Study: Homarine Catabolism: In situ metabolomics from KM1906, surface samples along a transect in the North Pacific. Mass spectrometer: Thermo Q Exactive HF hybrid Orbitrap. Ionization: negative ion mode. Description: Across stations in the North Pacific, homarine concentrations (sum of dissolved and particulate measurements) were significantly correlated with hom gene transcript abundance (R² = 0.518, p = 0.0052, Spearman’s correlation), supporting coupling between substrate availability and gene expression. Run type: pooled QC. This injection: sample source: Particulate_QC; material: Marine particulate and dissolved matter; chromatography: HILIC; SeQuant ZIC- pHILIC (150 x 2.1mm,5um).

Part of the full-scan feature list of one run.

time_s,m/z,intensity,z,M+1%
1233,106.040,5.5e6,-,-
1233,109.040,2.1e6,-,-
1233,145.051,8.5e5,1,9
1233,91.029,8.4e5,-,-
1233,122.035,6.1e5,-,-
1233,92.024,5.8e5,-,-
1233,121.051,4.9e5,-,-
1234,132.056,1.2e6,-,-
1234,95.979,9.6e5,-,-
1236,61.987,1.4e6,-,-
1237,105.045,4.3e5,-,-
1239,61.987,1.5e6,-,-
1243,131.035,5.2e5,-,-
1247,107.035,1.9e6,-,-
1247,83.024,1.5e6,-,-
1247,91.029,1.0e6,1,7
1247,68.013,8.1e5,-,-
1247,136.051,7.3e5,-,-
1247,148.051,7.0e5,-,-
1247,163.062,6.9e5,-,-
1247,92.024,6.0e5,-,-
1247,134.035,5.3e5,-,-
1247,66.008,4.6e5,-,-
1247,107.024,4.4e5,-,-
1247,150.066,4.4e5,-,-
1249,115.075,4.5e5,-,-
1250,107.036,7.8e5,-,-
1252,61.987,1.5e6,-,-
1257,109.040,1.8e6,-,-
1257,83.024,1.3e6,-,-
1257,122.035,6.0e5,-,-
1264,95.979,8.5e5,-,-
1267,61.987,1.4e6,-,-
1276,154.946,1.8e6,-,-
1278,83.024,1.3e6,-,-
1281,95.979,9.8e5,-,-
1282,94.979,1.8e7,-,-
1283,122.035,4.9e5,-,-
1286,61.987,1.6e6,-,-
1287,96.976,5.8e5,-,-
1291,96.976,5.8e5,-,-
1293,122.035,6.1e5,-,-
1295,83.024,1.3e6,-,-
1296,61.987,1.5e6,-,-
1296,131.035,5.0e5,-,-
1296,105.045,4.3e5,-,-
1297,61.987,1.6e6,-,-
1297,120.056,6.4e5,-,-
1297,118.040,4.5e5,-,-
1305,61.987,1.5e6,-,-
1307,107.035,1.1e6,-,-
1310,83.024,1.4e6,-,-
